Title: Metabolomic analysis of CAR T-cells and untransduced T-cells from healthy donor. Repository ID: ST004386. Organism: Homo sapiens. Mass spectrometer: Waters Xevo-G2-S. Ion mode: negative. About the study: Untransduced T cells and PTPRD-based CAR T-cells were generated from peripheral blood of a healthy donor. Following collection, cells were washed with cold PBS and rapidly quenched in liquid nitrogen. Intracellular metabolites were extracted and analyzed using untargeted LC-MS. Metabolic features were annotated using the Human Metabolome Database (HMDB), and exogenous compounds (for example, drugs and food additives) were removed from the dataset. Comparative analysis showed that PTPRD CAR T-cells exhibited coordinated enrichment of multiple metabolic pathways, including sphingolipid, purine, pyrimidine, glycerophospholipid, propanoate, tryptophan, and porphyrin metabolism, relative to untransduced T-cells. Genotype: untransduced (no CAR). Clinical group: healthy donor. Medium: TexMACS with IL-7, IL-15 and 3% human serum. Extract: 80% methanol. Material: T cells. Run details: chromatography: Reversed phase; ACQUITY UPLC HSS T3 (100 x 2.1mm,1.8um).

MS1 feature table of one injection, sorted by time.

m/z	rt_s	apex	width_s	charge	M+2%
145.092	417	2.8e4	4	-	-
275.055	417	9.2e3	4	-	-
358.191	417	7.1e3	4	-	-
150.007	418	1.1e4	5	-	-
231.945	418	5.0e3	8	-	-
895.504	418	4.5e3	4	-	-
324.908	418	3.8e3	8	-	-
1045.597	419	7.4e3	9	1	16
226.973	419	5.2e3	194	-	-
502.876	420	2.5e4	8	-	-
372.913	420	2.3e4	4	-	-
570.863	420	2.1e4	5	-	-
121.034	420	2.0e4	5	-	-
191.953	420	1.8e4	5	-	-
180.921	420	1.5e4	6	-	-
248.913	420	1.2e4	5	-	-
136.938	420	1.1e4	7	-	-
265.155	420	1.0e4	3	-	-
249.161	420	9.4e3	6	-	-
147.002	420	8.6e3	4	-	-
506.857	420	8.3e3	7	-	-
576.883	420	6.8e3	55	-	-
574.844	420	6.7e3	5	-	-
278.920	420	5.6e3	5	-	-
298.165	420	5.6e3	31	-	-
379.167	420	3.9e3	6	-	-
450.230	422	2.8e4	6	1	-
295.190	422	9.8e3	5	-	-
518.220	422	8.3e3	6	-	-
233.172	422	6.5e3	5	-	-
243.131	422	5.3e3	7	-	-
235.932	423	6.3e3	104	-	-
231.131	425	1.0e4	4	-	-
593.322	425	4.8e3	4	-	-
192.055	426	1.3e4	5	-	-
293.115	426	1.3e4	4	-	-
296.054	426	8.0e3	5	-	-
233.056	426	6.3e3	6	-	-
320.898	426	4.0e3	15	-	-
186.946	426	3.7e3	32	-	-
379.109	427	2.7e4	5	-	-
929.546	427	2.7e4	4	1	-
360.250	427	2.0e4	4	-	-
401.092	427	1.9e4	6	1	-
469.080	427	7.3e3	6	-	-
428.239	427	4.1e3	6	-	-
295.126	427	4.0e3	8	-	-
180.925	427	3.8e3	8	-	-
1089.623	429	8.8e3	10	1	23
336.049	429	4.3e3	4	-	-
638.180	430	3.1e4	4	1	14
709.390	430	1.0e4	7	1	-
660.161	430	8.6e3	4	-	-
801.410	430	6.8e3	4	-	-
446.920	430	5.4e3	181	-	-
192.996	430	3.9e3	5	-	-
145.937	431	5.4e3	563	-	-
244.990	431	4.3e3	4	-	-
239.097	435	1.3e4	12	1	-
779.454	435	6.3e3	3	-	-
301.071	435	5.4e3	12	-	-
171.108	436	3.5e4	11	1	-
415.178	436	8.4e3	4	-	-
293.114	436	7.8e3	6	-	-
228.971	436	4.7e3	6	-	-
172.962	436	4.0e3	6	-	-
315.184	437	3.3e4	6	1	-
383.175	437	1.2e4	6	-	-
349.198	437	1.2e4	4	-	-
320.895	437	3.9e3	8	-	-
494.259	438	3.1e4	5	1	-
973.574	438	2.7e4	5	1	-
979.590	438	1.6e4	4	1	-
562.249	438	9.3e3	5	1	-
308.907	438	4.2e3	9	-	-
1133.652	439	9.6e3	9	1	28
313.175	440	7.0e3	4	-	-
166.921	440	4.6e3	34	-	-
240.915	441	5.5e3	35	-	-
753.419	443	7.5e3	6	1	-
475.178	443	6.1e3	4	-	-
259.962	443	4.2e3	5	-	-
245.148	444	1.4e4	7	-	-
1200.623	444	1.2e4	5	2	-
638.180	444	7.2e3	3	-	-
313.137	444	6.4e3	6	-	-
460.870	444	5.4e3	26	-	-
228.975	444	4.0e3	7	-	-
939.530	445	2.4e4	5	1	17
428.239	445	1.2e4	6	-	-
245.146	445	7.7e3	10	-	-
320.897	445	4.5e3	49	-	-
198.967	445	3.8e3	52	-	-
295.131	446	5.5e3	22	-	-
243.132	446	5.2e3	4	-	-
316.225	446	3.8e3	7	-	-
172.971	447	6.2e3	9	-	-
461.182	447	5.3e3	5	-	-
315.154	447	5.2e3	5	-	-
823.479	447	5.1e3	4	-	-
1017.599	448	2.7e4	4	1	-
1177.676	448	1.1e4	7	1	27
249.089	448	5.0e3	33	2	-
153.012	450	4.3e3	4	-	-
576.879	450	3.9e3	9	-	-
236.134	451	3.0e4	5	-	-
538.286	451	2.6e4	5	1	11
298.107	451	2.1e4	5	-	-
606.275	451	7.3e3	5	-	-
366.094	451	6.4e3	4	-	-
153.133	451	5.2e3	3	-	-
229.151	451	4.4e3	7	-	-
197.124	452	1.3e4	4	-	-
167.112	452	5.1e3	4	-	-
980.574	453	9.9e3	4	-	-
253.078	454	5.8e3	10	-	-
428.904	454	4.1e3	89	-	-
275.159	456	1.9e4	5	-	-
393.226	456	1.2e4	5	-	-
375.177	456	8.1e3	4	-	-
316.222	456	4.8e3	5	-	-
201.120	456	4.1e3	5	-	-
983.560	457	1.8e4	4	1	16
1221.707	457	1.3e4	7	1	27
459.202	457	8.9e3	4	-	-
343.147	457	5.5e3	5	-	-
797.447	457	5.0e3	8	1	-
1061.630	458	2.9e4	4	1	-
249.090	458	6.2e3	13	-	-
315.155	459	1.7e4	4	-	-
383.144	459	6.1e3	4	-	-
889.461	460	4.5e3	4	-	-
253.085	461	4.3e3	7	-	-
260.940	461	3.9e3	37	-	-
293.116	462	9.0e3	6	-	-
159.109	462	7.2e3	5	-	-
248.916	462	3.9e3	44	-	-
446.211	463	4.1e3	16	-	-
943.563	464	3.0e4	5	1	17
880.910	464	6.9e3	4	2	-
582.314	465	1.8e4	6	1	16
152.041	465	1.2e4	5	-	-
1265.734	465	1.2e4	7	1	30
228.973	466	4.6e3	43	-	-
1105.654	467	2.4e4	5	1	20
1027.582	467	1.1e4	4	1	-
226.973	469	5.8e3	89	-	-
911.534	469	4.5e3	4	-	-
165.985	471	1.6e4	4	-	-
263.886	471	8.4e3	5	-	-
365.148	471	5.7e3	16	-	-
265.884	471	5.6e3	5	-	-
394.902	471	4.6e3	23	-	-
178.984	471	4.4e3	13	-	-
324.909	472	3.8e3	42	-	-
258.180	473	1.1e4	4	-	-
987.590	474	2.8e4	3	1	-
503.233	475	5.2e3	5	-	-
1149.681	476	2.1e4	4	1	-
626.342	476	8.2e3	6	-	-
213.023	477	6.7e3	6	-	-
178.985	477	5.1e3	54	-	-
285.089	477	4.9e3	6	-	-
211.104	477	4.5e3	4	-	-
387.176	478	1.7e4	5	-	-
243.131	478	4.8e3	5	-	-
165.062	479	1.1e4	5	-	-
372.915	480	2.5e4	4	-	-
570.867	480	2.3e4	5	-	-
121.034	480	2.0e4	4	-	-
191.951	480	1.8e4	4	-	-
180.921	480	1.5e4	7	-	-
305.927	480	1.3e4	7	-	-
310.885	480	1.0e4	8	-	-
136.939	480	1.0e4	5	-	-
147.003	480	1.0e4	4	-	-
308.916	480	9.3e3	6	-	-
249.160	480	8.5e3	5	-	-
172.965	480	6.2e3	22	-	-
278.920	480	5.4e3	6	-	-
292.898	480	5.0e3	7	-	-
313.176	480	4.7e3	6	-	-
300.917	480	4.6e3	14	-	-
393.188	480	4.0e3	4	-	-
206.979	481	6.2e3	282	-	-
365.153	482	4.4e3	7	-	-
268.877	482	4.4e3	120	-	-
528.865	482	4.1e3	13	-	-
166.921	483	4.2e3	13	-	-
1031.615	484	2.6e4	4	1	-
1193.708	484	1.7e4	4	1	-
254.937	484	6.0e3	22	-	-
260.940	484	3.9e3	8	-	-
223.102	485	2.3e4	5	-	-
182.161	485	1.7e4	4	-	-
226.152	485	1.2e4	4	-	-
285.076	485	6.8e3	6	-	-
325.107	485	6.8e3	6	-	-
240.918	485	5.6e3	12	-	-
139.118	485	5.0e3	4	-	-
183.110	485	4.9e3	6	-	-
291.092	485	4.8e3	4	-	-
481.281	486	5.7e3	4	-	-
248.967	487	8.5e3	136	-	-
670.368	487	5.8e3	6	1	-
240.915	487	5.1e3	12	-	-
528.858	489	4.7e3	23	-	-
225.021	490	6.4e3	5	-	-
360.249	490	4.8e3	7	-	-
267.099	492	1.3e4	7	-	-
371.267	492	1.2e4	4	-	-
1237.737	492	1.2e4	6	1	-
1075.644	493	2.2e4	4	1	-
235.932	493	5.6e3	133	-	-
204.964	494	5.6e3	288	-	-
152.041	495	1.5e4	4	-	-
533.172	495	7.9e3	7	1	-
460.870	495	6.5e3	12	-	-
431.204	496	2.8e4	4	-	-
465.180	496	1.4e4	7	1	-
351.185	496	1.1e4	9	-	-
413.156	496	9.2e3	8	-	-
533.169	496	8.3e3	7	1	-
459.165	496	7.1e3	7	-	-
527.153	496	5.3e3	7	-	-
481.143	496	4.9e3	7	-	-
595.144	496	4.8e3	5	-	-
601.161	496	3.9e3	6	-	-
295.134	496	3.7e3	12	-	-
714.397	497	4.8e3	6	-	-
475.177	497	4.2e3	6	-	-
663.129	497	3.8e3	6	-	-
287.149	498	2.0e4	4	-	-
433.121	498	1.9e4	4	-	-
524.953	498	3.7e3	118	-	-
423.138	499	9.8e3	8	-	-
1281.765	500	8.3e3	4	-	-
166.922	500	4.5e3	17	-	-
1119.673	502	1.8e4	4	1	-
255.130	502	1.4e4	6	-	-
254.940	506	5.5e3	16	-	-
360.251	507	8.6e3	6	1	-
240.918	507	5.0e3	16	-	-
293.114	508	8.6e3	7	-	-
154.980	508	4.7e3	283	-	-
320.897	508	4.2e3	16	-	-
287.149	509	1.9e4	4	-	-
433.120	509	1.6e4	3	-	-
172.965	509	4.2e3	26	-	-
401.091	510	9.1e3	4	-	-
1163.695	511	1.6e4	4	1	-
171.108	511	6.4e3	5	-	-
239.097	511	4.6e3	4	-	-
324.906	511	3.8e3	53	-	-
475.230	512	2.5e4	5	-	-
187.106	512	4.5e3	11	-	-
159.108	513	8.2e3	4	-	-
308.909	514	3.8e3	13	-	-
249.040	515	1.6e4	7	1	-
258.999	515	8.5e3	7	-	-
171.987	515	8.4e3	4	-	-
227.135	515	6.6e3	5	-	-
261.003	515	5.6e3	4	-	-
295.130	515	5.2e3	14	-	-
528.867	515	4.1e3	7	-	-
352.915	516	4.2e3	26	-	-
228.973	517	4.5e3	23	-	-
380.113	518	5.6e3	4	-	-
166.922	518	4.1e3	9	-	-
250.151	519	2.3e4	5	-	-
1207.726	519	1.5e4	6	1	-
211.140	519	7.3e3	4	-	-
240.917	520	5.7e3	58	-	-
254.936	521	5.5e3	7	-	-
475.179	521	3.9e3	7	-	-
528.858	522	4.0e3	7	-	-
341.120	522	4.0e3	159	-	-
235.072	523	5.2e3	6	-	-
286.977	523	3.9e3	100	-	-
421.202	524	6.7e3	5	-	-
178.986	525	4.0e3	38	-	-
519.259	526	2.0e4	4	-	-
1251.755	526	1.3e4	4	-	-
287.149	527	2.5e4	4	1	-
433.121	527	1.8e4	4	-	-
253.151	527	4.6e3	4	-	-
342.241	528	4.6e3	6	-	-
418.986	529	6.5e3	61	-	-
289.948	530	3.7e3	54	-	-
197.027	532	1.8e4	4	-	-
498.305	532	5.3e3	31	1	-
525.822	532	3.7e3	41	-	-
1296.782	533	7.5e3	3	-	-
209.100	534	1.5e4	7	-	-
294.147	535	2.8e4	5	-	-
272.196	535	8.4e3	4	-	-
970.502	535	3.8e3	4	-	-
403.210	537	5.3e3	5	-	-
460.872	537	4.6e3	24	-	-
548.165	538	2.1e4	5	1	-
616.155	538	9.4e3	5	-	-
216.971	538	4.7e3	8	-	-
241.584	540	3.8e3	15	-	-
502.877	540	2.9e4	5	-	-
372.914	540	2.6e4	5	-	-
440.904	540	2.4e4	4	-	-
570.865	540	2.2e4	6	-	-
121.035	540	1.9e4	4	-	-
191.952	540	1.8e4	5	-	-
508.893	540	1.6e4	29	-	-
180.920	540	1.4e4	5	-	-
232.931	540	1.3e4	4	-	-
147.003	540	1.2e4	5	-	-
248.915	540	1.2e4	4	-	-
132.987	540	1.1e4	507	-	-
136.938	540	1.0e4	6	-	-
249.162	540	8.6e3	7	-	-
187.104	540	6.0e3	4	-	-
172.966	540	5.9e3	12	-	-
293.189	540	5.7e3	9	-	-
327.191	540	4.7e3	23	-	-
300.915	540	4.5e3	5	-	-
161.987	540	4.2e3	6	-	-
418.908	540	4.0e3	23	-	-
459.180	541	6.8e3	11	-	-
197.027	542	1.8e4	5	-	-
196.991	543	7.2e3	8	-	-
421.215	543	7.1e3	9	-	-
152.984	543	5.1e3	404	-	-
386.225	545	3.2e4	5	1	-
454.215	545	8.7e3	5	-	-
228.975	545	4.3e3	16	-	-
352.916	545	4.1e3	11	-	-
166.056	547	4.8e3	10	-	-
256.965	547	4.7e3	12	-	-
172.980	548	3.8e3	10	-	-
173.124	549	7.0e3	5	-	-
204.965	549	4.6e3	160	-	-
287.158	552	1.1e4	4	-	-
281.186	552	6.0e3	4	-	-
460.865	552	4.8e3	9	-	-
239.135	552	4.7e3	5	-	-
503.231	553	9.0e3	5	-	-
157.014	553	6.1e3	345	-	-
503.227	554	9.8e3	9	-	-
197.125	554	9.1e3	5	-	-
273.143	554	6.3e3	4	-	-
191.080	554	4.1e3	6	-	-
685.223	555	9.6e3	4	1	-
299.097	555	5.1e3	9	-	-
343.218	556	3.9e3	6	-	-
256.962	557	4.8e3	55	-	-
583.352	559	3.4e4	4	1	-
651.342	559	7.7e3	4	-	-
330.928	560	6.9e3	153	-	-
475.177	560	3.9e3	8	-	-
421.215	562	9.2e3	6	-	-
198.968	562	3.7e3	47	-	-
172.970	564	6.6e3	10	-	-
420.911	565	4.2e3	40	-	-
266.196	567	9.5e3	4	-	-
372.249	567	7.4e3	4	-	-
299.161	567	7.3e3	115	-	-
627.380	568	2.7e4	4	-	-
136.989	568	6.3e3	496	-	-
232.930	568	4.4e3	10	-	-
306.942	569	5.5e3	10	-	-
241.582	569	4.4e3	16	-	-
408.310	570	1.4e4	4	-	-
242.184	570	5.3e3	4	-	-
171.987	571	8.1e3	10	-	-
254.939	571	5.6e3	30	-	-
491.209	571	5.3e3	6	-	-
215.978	572	1.5e4	8	-	-
217.975	572	4.7e3	9	-	-
459.181	573	1.3e4	4	-	-
357.072	573	6.8e3	3	-	-
327.189	573	3.8e3	16	-	-
417.226	574	1.4e4	5	-	-
198.969	574	4.2e3	38	-	-
293.118	575	6.0e3	7	-	-
671.408	576	1.7e4	5	-	-
239.136	576	1.6e4	4	-	-
293.115	576	7.0e3	7	-	-
443.186	577	2.4e4	3	-	-
281.116	578	1.2e4	6	-	-
257.147	579	1.5e4	5	-	-
325.138	579	1.3e4	4	-	-
193.105	579	4.7e3	9	-	-
224.172	580	2.8e4	3	-	-
372.145	580	2.7e4	3	-	-
440.135	580	2.6e4	4	1	-
332.156	580	2.5e4	4	-	-
569.331	580	2.5e4	4	-	-
462.119	580	2.3e4	5	1	-
514.142	580	2.1e4	5	-	-
181.166	580	1.9e4	4	-	-
387.112	580	1.4e4	4	-	-
354.201	580	1.4e4	4	-	-
400.147	580	1.4e4	5	-	-
